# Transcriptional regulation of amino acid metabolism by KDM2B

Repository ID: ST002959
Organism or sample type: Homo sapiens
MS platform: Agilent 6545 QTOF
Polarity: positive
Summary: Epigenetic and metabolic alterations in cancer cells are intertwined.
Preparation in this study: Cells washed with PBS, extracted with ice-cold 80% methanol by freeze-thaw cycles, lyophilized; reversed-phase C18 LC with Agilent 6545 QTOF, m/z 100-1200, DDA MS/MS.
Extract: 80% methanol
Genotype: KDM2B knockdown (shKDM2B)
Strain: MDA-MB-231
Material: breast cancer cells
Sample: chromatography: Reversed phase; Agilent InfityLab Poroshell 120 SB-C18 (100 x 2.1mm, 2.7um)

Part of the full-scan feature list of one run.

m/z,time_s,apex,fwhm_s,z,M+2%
830.3992,499,4.5e5,9,-,-
830.0002,499,3.9e5,6,-,-
909.0615,499,2.1e5,6,-,-
649.4733,499,1.7e5,4,-,-
133.0791,500,1.3e6,340,-,-
571.2953,500,1.2e6,5,2,-
829.8012,500,2.4e5,4,-,-
348.1937,500,4.0e5,4,1,-
320.2057,500,2.1e5,43,-,-
226.1586,501,5.1e5,6,-,-
859.9186,501,4.4e5,4,2,-
860.1683,501,4.1e5,4,-,-
688.3373,501,2.4e5,4,-,-
859.6715,501,2.2e5,4,1,-
559.5541,501,2.1e5,5,2,-
905.0262,501,2.1e5,8,-,-
292.1749,501,2.0e5,45,-,-
688.5374,501,1.9e5,4,-,-
688.1373,501,1.9e5,4,-,-
313.1534,502,1.5e6,4,1,-
745.4003,502,7.2e5,4,3,-
182.1901,502,4.0e5,4,-,-
1037.9964,502,3.1e5,9,-,-
1038.2454,502,2.9e5,5,-,-
830.5989,502,2.8e5,9,-,-
830.7990,502,2.1e5,10,-,-
559.3040,502,1.8e5,6,2,-
948.2109,503,1.5e6,5,2,-
948.4604,503,1.4e6,6,1,-
947.9619,503,7.5e5,5,1,-
758.7707,503,7.5e5,5,-,-
758.9711,503,6.5e5,5,-,-
759.1719,503,5.9e5,5,-,-
290.1957,503,5.2e5,21,-,-
700.3927,503,3.6e5,6,2,-
759.3713,503,3.2e5,6,-,-
360.2378,503,2.5e5,4,1,-
546.3087,503,1.3e6,5,2,-
364.2218,503,6.3e5,4,1,-
446.7297,503,4.4e5,5,2,-
758.5722,503,3.8e5,4,1,-
144.0652,503,1.8e5,278,-,-
235.1685,503,1.7e5,128,-,-
114.0914,505,2.9e5,14,-,-
438.2310,505,2.8e5,4,1,-
563.3154,505,1.9e5,4,1,-
460.1204,505,1.9e5,5,-,-
304.1745,506,6.9e5,15,1,-
684.7842,506,5.5e5,5,2,-
692.7824,506,4.1e5,4,2,-
794.1588,506,3.5e5,4,2,-
699.7904,506,2.7e5,4,2,-
793.9095,506,2.5e5,3,2,-
635.7287,506,1.7e5,3,-,-
129.0908,506,1.6e5,24,-,-
276.1436,507,6.3e5,12,1,-
585.3125,507,4.4e5,4,3,-
420.3185,507,3.2e5,511,1,-
153.0907,507,1.9e5,141,-,-
635.9304,507,1.9e5,4,-,-
182.0233,507,4.5e5,8,-,-
549.5297,507,3.8e5,4,2,-
192.1227,507,3.6e5,10,-,-
203.1272,507,2.3e5,11,-,-
774.1416,507,2.1e5,5,-,-
299.9596,507,2.0e5,20,-,-
204.1228,508,1.1e6,6,1,-
549.7803,508,4.8e5,4,2,-
732.3719,508,2.9e5,4,3,-
177.9803,509,2.7e5,394,-,-
139.1115,509,1.6e5,10,-,-
544.9581,510,3.8e5,4,3,-
176.1430,510,2.0e5,57,-,-
201.1117,510,1.8e5,38,-,-
782.9007,510,1.9e5,4,2,-
522.2689,510,1.8e5,4,3,-
128.1068,512,5.8e5,23,-,-
299.6248,512,3.6e5,24,-,-
145.9895,512,1.8e5,372,-,-
194.1171,512,4.6e5,348,-,-
589.9837,512,2.6e5,4,3,-
493.7985,513,6.5e5,4,-,-
109.1012,513,5.2e5,6,-,-
494.3010,513,1.7e5,4,-,-
493.5487,514,6.9e5,4,2,-
114.0914,514,2.9e5,13,-,-
130.9873,514,1.6e5,306,-,-
360.2377,516,2.7e5,6,1,-
406.2427,517,1.9e5,12,1,-
374.2163,517,1.8e5,57,1,-
575.1290,517,1.8e5,5,1,-
559.7968,517,1.7e5,4,2,-
332.2061,517,3.8e5,25,-,-
288.1798,517,2.2e5,9,-,-
336.2012,517,2.0e5,19,-,-
434.2746,517,1.9e5,14,1,-
530.2634,518,6.2e5,4,3,-
794.8905,518,4.2e5,4,2,-
113.0962,518,1.7e5,3,-,-
686.8872,519,6.9e5,4,2,-
458.2608,519,3.2e5,4,3,-
453.7378,519,2.9e5,4,2,-
461.2738,519,2.2e5,4,2,-
550.5141,519,2.1e5,4,-,-
373.2431,519,1.6e5,4,-,-
549.9113,520,1.1e6,4,-,-
687.1390,520,9.7e5,4,2,-
550.1132,520,9.0e5,4,-,-
549.7126,520,8.0e5,4,-,-
458.4283,520,5.2e5,4,3,-
550.3121,520,4.2e5,5,-,-
186.1678,520,3.5e5,11,-,-
503.3051,520,3.2e5,4,1,-
915.5156,520,2.5e5,4,3,-
366.1757,520,1.9e5,5,-,-
548.3643,520,1.8e5,4,-,-
471.2812,520,8.2e5,4,1,4
652.3126,520,3.2e5,5,3,-
232.1537,520,2.9e5,29,1,-
489.7361,520,1.9e5,4,-,-
172.9765,521,7.6e5,230,-,-
394.1962,521,1.8e5,4,-,-
529.2652,522,2.4e5,4,-,-
190.1069,522,2.3e5,5,-,-
155.0701,522,2.1e5,4,-,-
671.3533,522,1.7e5,4,3,-
111.0805,522,2.6e5,43,-,-
257.1486,523,1.4e6,5,1,-
382.0977,523,2.8e5,5,2,-
761.1936,524,2.3e5,5,1,20
238.1066,525,6.5e5,4,-,-
595.8025,525,5.0e5,4,-,-
668.1027,525,4.5e5,5,-,-
667.8531,525,3.3e5,6,2,-
890.1326,525,2.1e5,6,3,-
350.2063,525,1.2e6,4,1,-
274.2007,525,7.3e5,11,1,-
246.1692,525,6.4e5,11,1,-
595.5508,525,3.3e5,4,2,-
599.8016,525,2.8e5,4,-,-
730.3966,525,2.5e5,4,2,-
793.7331,525,2.3e5,5,3,-
229.1428,525,2.1e5,11,-,-
599.5513,525,2.1e5,4,2,-
668.6026,525,1.7e5,6,-,-
596.3028,525,1.7e5,4,-,-
730.6489,526,3.4e5,4,2,-
481.1745,526,1.7e5,4,1,-
366.1756,527,3.3e5,4,1,-
160.0052,527,3.0e5,91,-,-
344.2539,527,6.0e5,4,1,-
276.1436,527,4.0e5,14,-,-
143.1063,528,2.4e5,8,-,-
664.9856,529,4.4e5,5,3,-
316.2234,529,3.1e5,5,-,-
659.6546,530,5.4e5,5,3,-
499.2551,530,4.2e5,4,1,-
502.7461,530,1.7e5,4,-,-
502.4952,530,1.7e5,4,2,-
160.0424,530,8.2e5,4,-,-
335.1049,530,8.2e5,5,1,-
380.1633,530,8.0e5,5,-,-
272.1306,530,5.2e5,4,1,-
114.0663,530,2.7e5,9,-,-
460.1205,531,2.6e5,4,1,-
289.1753,531,2.2e5,4,-,-
826.3951,532,4.5e5,4,2,-
826.1466,532,2.6e5,4,2,-
346.2220,532,1.8e5,9,-,-
418.2422,532,1.8e5,22,-,-
331.6797,532,1.6e5,4,-,-
97.0650,533,2.6e5,241,-,-
288.1948,533,2.3e5,32,-,-
390.2110,534,2.0e5,24,-,-
284.6650,535,1.4e6,4,2,-
272.0335,535,3.1e5,4,-,-
568.3222,535,3.1e5,4,-,-
240.0075,535,2.8e5,4,-,-
374.2282,535,2.6e5,3,-,-
409.1429,535,2.0e5,4,-,-
583.5575,535,7.3e5,5,2,-
583.3069,535,7.1e5,5,2,-
587.5577,535,5.0e5,4,2,-
777.4086,535,4.2e5,5,3,-
587.3049,535,4.1e5,4,2,-
782.7404,535,2.6e5,4,3,-
360.2377,535,1.7e5,14,-,-
341.3195,536,2.3e5,19,3,-
330.1907,536,1.9e5,41,-,-
274.1642,537,2.0e5,86,-,-
726.9126,537,2.5e5,6,2,-
697.3739,538,4.1e5,4,2,-
697.1209,538,3.7e5,4,2,-
114.0914,538,2.6e5,9,-,-
701.3706,538,2.3e5,4,-,-
600.2970,538,2.2e5,4,3,-
929.1594,538,1.7e5,4,3,-
276.1262,539,5.5e5,4,1,-
258.1695,539,5.5e5,6,-,-
303.2268,539,3.4e5,5,-,-
644.7974,540,7.8e5,4,2,-
830.4431,540,6.7e5,4,3,-
294.9193,540,3.2e5,365,-,-
653.3126,540,2.8e5,4,2,-
547.3311,540,2.0e5,4,1,-
701.6215,540,1.8e5,4,-,-
136.0615,540,3.0e5,196,-,-
259.2380,540,2.3e5,5,2,-
664.3450,540,2.2e5,4,2,-
848.7637,540,2.0e5,3,-,-
907.4913,540,1.9e5,5,2,-
722.8860,540,1.7e5,4,-,-
722.6341,541,1.7e5,4,2,-
376.2248,542,1.0e6,4,1,-
628.8257,542,7.0e5,4,-,-
628.5753,542,6.2e5,4,2,-
837.7651,542,4.3e5,4,3,-
107.0524,542,3.8e5,5,-,-
481.2116,542,3.4e5,5,1,-
364.2322,542,3.1e5,11,1,-
799.7369,542,2.5e5,4,3,-
336.2013,542,2.5e5,14,-,-
121.0677,542,2.0e5,3,-,-
704.0301,542,1.7e5,5,3,-
503.2618,542,1.6e5,4,-,-
774.6361,542,4.9e5,4,2,-
374.2088,542,3.6e5,4,1,-
774.3857,542,3.2e5,5,2,-
629.3274,542,2.1e5,5,-,-
619.9112,542,2.0e5,4,-,-
782.6359,542,1.9e5,4,2,-
778.6351,542,1.9e5,4,2,-
778.3857,542,1.8e5,4,2,-
620.1121,543,1.7e5,5,-,-
346.2221,543,1.7e5,4,-,-
174.1273,544,4.2e5,423,-,-
334.1848,544,3.6e5,16,1,-
362.2165,544,3.2e5,16,1,-
290.1592,544,2.1e5,35,-,-
204.1013,545,3.0e5,5,-,-
474.7449,545,2.5e5,4,2,-
369.2337,545,1.7e5,5,-,-
94.0655,545,1.6e5,184,-,-
699.3566,546,4.3e5,5,2,-
466.5727,546,3.3e5,6,3,-
324.2005,546,1.6e5,11,-,-
291.1157,547,9.0e5,4,-,-
352.2322,547,3.1e5,11,-,-
651.0032,547,2.2e5,4,3,-
333.2062,547,2.0e5,6,2,-
155.1063,547,1.9e5,23,-,-
575.1296,547,3.9e5,5,1,14
536.3080,547,3.0e5,5,1,-
257.0914,548,2.6e5,4,-,-
169.1219,548,2.5e5,6,-,-
381.1111,549,2.9e5,4,1,-
714.3248,549,1.9e5,4,2,-
243.1223,549,1.6e5,39,-,-
692.9840,549,1.6e5,5,3,-
528.7340,550,2.6e5,4,2,-
722.8377,550,2.2e5,4,2,-
429.3063,550,1.6e5,3,-,-
278.1932,550,9.1e5,5,-,-
276.0646,550,7.9e5,5,-,-
189.1288,550,6.9e5,5,-,-
182.0230,550,4.9e5,257,-,-
810.4052,550,4.8e5,4,-,-
233.1899,550,4.8e5,5,-,-
810.1568,550,4.5e5,3,2,-
81.0704,550,4.2e5,5,-,-
277.1969,550,4.1e5,5,-,-
261.1001,550,3.3e5,4,-,-
648.3265,550,3.2e5,3,-,-
809.9063,550,2.6e5,4,1,-
648.1252,550,2.5e5,3,-,-
814.1547,550,2.3e5,3,2,-
651.3180,550,2.2e5,2,-,-
648.5265,550,2.2e5,4,-,-
360.2374,550,2.0e5,14,-,-
814.4052,550,1.9e5,3,-,-
344.2058,550,1.7e5,13,-,-
387.2590,550,1.7e5,4,-,-
190.1797,551,9.6e5,6,-,-
107.0858,551,5.4e5,6,-,-
562.2492,551,3.9e5,3,2,-
90.0917,551,3.8e5,701,-,-
245.0463,551,3.6e5,5,-,-
229.0742,551,2.1e5,3,-,-
94.0415,551,2.0e5,4,-,-
1079.8732,551,1.7e5,4,-,-
215.0697,552,6.2e5,10,1,-
209.2007,552,2.0e5,7,-,-
515.1686,553,4.2e5,6,1,-
114.0661,553,2.7e5,10,-,-
162.9911,553,1.6e5,38,-,-
743.1333,554,2.0e5,6,-,-
562.7001,554,1.4e6,4,-,-
936.1558,554,9.5e5,4,3,-
344.2537,554,8.8e5,4,1,-
562.8995,554,7.3e5,4,-,-
468.7489,554,4.4e5,6,-,-
468.5829,554,3.2e5,5,3,-
303.2269,555,2.6e5,6,-,-
453.3423,555,2.4e5,4,1,-
288.1797,555,2.1e5,6,-,-
469.0836,555,1.6e5,5,-,-
923.9622,555,1.6e5,2,-,-
761.1947,556,5.9e5,5,1,16
582.6531,556,3.3e5,5,3,-
1080.0568,556,2.3e5,4,2,-
304.6957,556,1.7e5,4,-,-
608.3847,557,1.1e6,5,1,7
313.2085,557,7.3e5,5,2,-
381.6015,557,4.9e5,5,-,-
745.7121,558,3.9e5,5,3,-
426.1690,558,2.7e5,6,1,-
814.4099,559,4.5e5,5,3,-
222.2058,559,3.0e5,5,-,-
229.1905,559,2.3e5,9,-,-
819.0821,559,1.6e5,4,3,-
809.0797,559,1.0e6,5,3,-
103.0754,559,1.0e6,192,-,-
262.2005,559,3.1e5,6,-,-
114.0549,559,2.6e5,6,-,-
781.4436,559,2.1e5,5,1,-
642.1887,560,1.4e6,10,1,9
290.5971,560,2.4e5,9,3,-
167.1064,560,2.0e5,9,-,-
155.1175,561,2.6e5,17,-,-
744.0539,561,1.9e5,4,3,-
355.0626,561,1.6e5,21,-,-
311.1215,562,6.3e5,6,1,-
515.1681,562,5.8e5,6,1,-
758.9193,562,4.3e5,5,2,-
759.1684,562,3.5e5,5,-,-
699.3784,562,2.9e5,5,3,-
758.6666,562,2.3e5,5,1,-
166.9844,562,2.3e5,9,-,-
524.7855,562,1.9e5,4,2,-
525.0364,563,2.7e5,4,-,-
182.9845,563,1.7e5,91,-,-
355.2194,564,2.8e5,5,2,-
290.1956,564,2.3e5,11,-,-
321.5973,564,7.0e5,16,-,-
299.1482,564,6.4e5,5,-,-
316.1750,564,4.6e5,6,1,-
344.2055,564,3.6e5,10,1,-
204.1048,564,2.6e5,6,-,-
262.1643,564,2.5e5,7,-,-
288.1947,564,2.1e5,6,-,-
481.1745,565,2.1e5,5,1,-
375.0975,566,2.8e5,6,-,-
228.1588,566,3.3e5,6,-,-
504.9130,566,3.1e5,4,3,-
503.2677,566,2.7e5,4,3,-
756.8665,566,1.9e5,4,2,-
273.2162,566,1.9e5,5,-,-
632.5702,567,9.8e5,4,-,-
632.3178,567,6.7e5,5,2,-
169.1332,567,5.2e5,17,-,-
842.7560,567,4.7e5,4,3,-
202.1429,567,3.9e5,7,1,-
636.5691,567,3.7e5,4,2,-
633.0690,567,3.3e5,4,-,-
247.2008,567,2.8e5,7,-,-
184.1326,567,2.7e5,7,-,-
322.0996,567,2.1e5,16,-,-
636.3177,568,3.7e5,4,2,-
288.1798,568,2.5e5,6,-,-
640.0717,568,1.9e5,5,-,-
848.0883,568,1.9e5,4,3,-
449.2747,569,2.8e5,4,-,-
690.3367,569,2.0e5,4,3,-
245.1376,570,4.9e5,5,-,-
280.1750,570,4.7e5,5,1,-
227.1273,570,2.6e5,8,-,-
262.2006,570,2.3e5,4,-,-
523.2748,570,2.2e5,4,1,-
851.4818,570,1.7e5,9,-,-
139.1115,570,1.7e5,14,-,-
851.6814,570,1.6e5,11,-,-
135.0802,571,8.0e5,6,-,-
325.1213,571,7.9e5,5,1,-
251.1844,571,2.8e5,11,-,-
316.2112,571,2.0e5,18,1,-
370.1790,571,2.2e5,4,-,-
495.2796,571,1.7e5,4,-,-
285.2650,572,4.4e5,9,3,-
443.4079,572,4.1e5,8,2,-
693.6559,572,2.3e5,6,3,-
792.4521,572,1.8e5,5,2,-
335.2213,573,1.3e6,4,2,-
652.4116,573,4.3e5,5,1,-
408.2120,573,1.9e5,4,-,-
295.9408,574,1.2e6,8,3,-
180.1588,574,1.6e6,5,-,-
107.0703,574,5.4e5,5,-,-
101.0962,574,4.4e5,34,-,-
252.1966,574,4.4e5,4,-,-
619.2701,575,1.0e6,5,2,-
